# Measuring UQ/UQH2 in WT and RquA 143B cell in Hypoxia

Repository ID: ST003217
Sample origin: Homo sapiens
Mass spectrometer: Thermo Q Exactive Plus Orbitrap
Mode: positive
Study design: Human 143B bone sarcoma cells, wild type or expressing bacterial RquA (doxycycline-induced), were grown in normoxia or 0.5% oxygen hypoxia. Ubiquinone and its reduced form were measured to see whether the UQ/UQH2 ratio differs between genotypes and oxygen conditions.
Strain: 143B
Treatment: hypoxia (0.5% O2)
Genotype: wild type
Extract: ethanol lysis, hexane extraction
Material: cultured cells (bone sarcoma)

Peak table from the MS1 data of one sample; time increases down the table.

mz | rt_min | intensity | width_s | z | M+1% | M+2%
777.561 | 4.63 | 3.5e4 | 3 | - | - | -
865.666 | 4.63 | 3.4e4 | 1 | - | - | -
629.549 | 4.63 | 7.5e4 | 1 | - | - | -
728.475 | 4.63 | 4.9e4 | 1 | - | - | -
976.774 | 4.63 | 4.6e4 | 3 | 1 | 56 | -
725.512 | 4.63 | 4.1e4 | 2 | - | - | -
618.625 | 4.63 | 5.1e4 | 1 | - | - | -
702.620 | 4.63 | 4.9e4 | 2 | - | - | -
705.587 | 4.63 | 4.4e4 | 3 | - | - | -
739.551 | 4.64 | 1.6e5 | 4 | - | - | -
664.090 | 4.64 | 6.8e4 | 3 | - | - | -
818.598 | 4.64 | 6.7e4 | 2 | - | - | -
647.614 | 4.64 | 3.5e4 | 1 | - | - | -
840.740 | 4.64 | 1.0e5 | 4 | - | - | -
617.642 | 4.64 | 9.9e4 | 3 | - | - | -
733.940 | 4.64 | 8.9e4 | 2 | - | - | -
692.429 | 4.64 | 3.7e4 | 2 | - | - | -
809.594 | 4.64 | 1.5e5 | 1 | - | - | -
688.443 | 4.64 | 1.3e5 | 2 | - | - | -
704.409 | 4.64 | 8.8e4 | 2 | - | - | -
862.703 | 4.64 | 7.9e4 | 4 | - | - | -
837.709 | 4.65 | 9.2e4 | 2 | - | - | -
807.408 | 4.65 | 8.8e4 | 3 | - | - | -
680.237 | 4.65 | 8.6e4 | 3 | - | - | -
601.610 | 4.65 | 7.9e4 | 3 | - | - | -
663.957 | 4.65 | 6.3e4 | 1 | - | - | -
788.903 | 4.65 | 6.0e4 | 13 | - | - | -
691.919 | 4.65 | 5.3e4 | 2 | - | - | -
848.663 | 4.65 | 5.1e4 | 2 | - | - | -
825.648 | 4.65 | 5.1e4 | 2 | - | - | -
664.156 | 4.65 | 9.8e4 | 3 | - | - | -
648.433 | 4.65 | 6.5e4 | 2 | - | - | -
975.765 | 4.65 | 6.5e4 | 7 | - | - | -
839.709 | 4.65 | 5.9e4 | 5 | - | - | -
799.643 | 4.65 | 4.6e4 | 2 | - | - | -
681.724 | 4.65 | 4.0e4 | 2 | - | - | -
655.214 | 4.65 | 3.8e4 | 1 | - | - | -
840.729 | 4.65 | 1.1e5 | 2 | 1 | 74 | -
663.087 | 4.65 | 9.7e4 | 1 | - | - | -
721.500 | 4.65 | 8.1e4 | 3 | - | - | -
603.534 | 4.65 | 6.1e4 | 3 | - | - | -
712.426 | 4.65 | 5.2e4 | 2 | 2 | 113 | -
819.599 | 4.65 | 5.1e4 | 3 | - | - | -
660.663 | 4.65 | 3.4e4 | 4 | - | - | -
776.634 | 4.65 | 1.1e5 | 1 | - | - | -
892.693 | 4.65 | 9.5e4 | 8 | 1 | 74 | -
664.020 | 4.65 | 8.6e4 | 2 | - | - | -
670.410 | 4.65 | 5.6e4 | 1 | - | - | -
624.613 | 4.65 | 4.9e4 | 1 | - | - | -
725.522 | 4.65 | 4.5e4 | 1 | - | - | -
974.750 | 4.65 | 4.2e4 | 1 | - | - | -
605.606 | 4.65 | 7.0e4 | 2 | - | - | -
662.952 | 4.65 | 6.5e4 | 2 | - | - | -
861.693 | 4.65 | 5.7e4 | 2 | - | - | -
807.624 | 4.65 | 5.2e4 | 1 | - | - | -
647.425 | 4.65 | 4.9e4 | 2 | - | - | -
805.589 | 4.65 | 4.5e4 | 2 | - | - | -
664.822 | 4.65 | 4.3e4 | 1 | - | - | -
837.578 | 4.66 | 1.4e5 | 1 | 1 | 42 | -
863.684 | 4.66 | 7.3e4 | 1 | - | - | -
808.408 | 4.66 | 7.0e4 | 3 | 1 | 46 | -
806.578 | 4.66 | 6.4e4 | 2 | - | - | -
832.555 | 4.66 | 5.7e4 | 1 | - | - | -
633.413 | 4.66 | 4.3e4 | 3 | - | - | -
734.437 | 4.66 | 3.7e4 | 1 | - | - | -
829.693 | 4.66 | 6.5e4 | 2 | - | - | -
642.649 | 4.66 | 6.6e4 | 3 | - | - | -
802.645 | 4.66 | 5.3e4 | 1 | - | - | -
862.646 | 4.66 | 7.3e4 | 1 | - | - | -
755.571 | 4.66 | 6.5e4 | 5 | - | - | -
841.514 | 4.66 | 4.7e4 | 2 | - | - | -
806.407 | 4.67 | 1.2e5 | 3 | - | - | -
828.697 | 4.67 | 1.2e5 | 1 | - | - | -
848.677 | 4.67 | 5.8e4 | 1 | - | - | -
826.702 | 4.67 | 3.6e4 | 1 | - | - | -
602.602 | 4.67 | 9.3e4 | 2 | - | - | -
864.656 | 4.67 | 5.0e4 | 2 | - | - | -
861.680 | 4.67 | 4.4e4 | 1 | - | - | -
776.535 | 4.67 | 3.5e4 | 1 | - | - | -
799.639 | 4.67 | 3.4e4 | 1 | - | - | -
629.626 | 4.67 | 9.8e4 | 3 | - | - | -
624.604 | 4.67 | 3.4e4 | 1 | - | - | -
833.587 | 4.68 | 9.9e4 | 1 | - | - | -
647.461 | 4.68 | 4.0e4 | 1 | - | - | -
600.605 | 4.69 | 1.1e5 | 1 | - | - | -
760.213 | 4.69 | 7.5e4 | 1 | 1 | 70 | 64
679.446 | 4.69 | 4.4e4 | 1 | - | - | -
818.570 | 4.69 | 4.3e4 | 1 | - | - | -
605.516 | 4.69 | 5.1e4 | 2 | 1 | 35 | -
722.512 | 4.69 | 5.9e4 | 1 | - | - | -
842.644 | 4.69 | 5.7e4 | 1 | - | - | -
637.536 | 4.69 | 5.4e4 | 2 | - | - | -
858.594 | 4.69 | 4.3e4 | 2 | - | - | -
832.669 | 4.69 | 3.5e4 | 2 | - | - | -
860.706 | 4.69 | 9.0e4 | 5 | 1 | 64 | -
617.635 | 4.69 | 7.4e4 | 2 | - | - | -
755.562 | 4.69 | 7.2e4 | 2 | - | - | -
757.545 | 4.69 | 4.5e4 | 1 | - | - | -
729.525 | 4.69 | 4.3e4 | 2 | - | - | -
690.635 | 4.70 | 1.1e5 | 2 | 1 | 35 | -
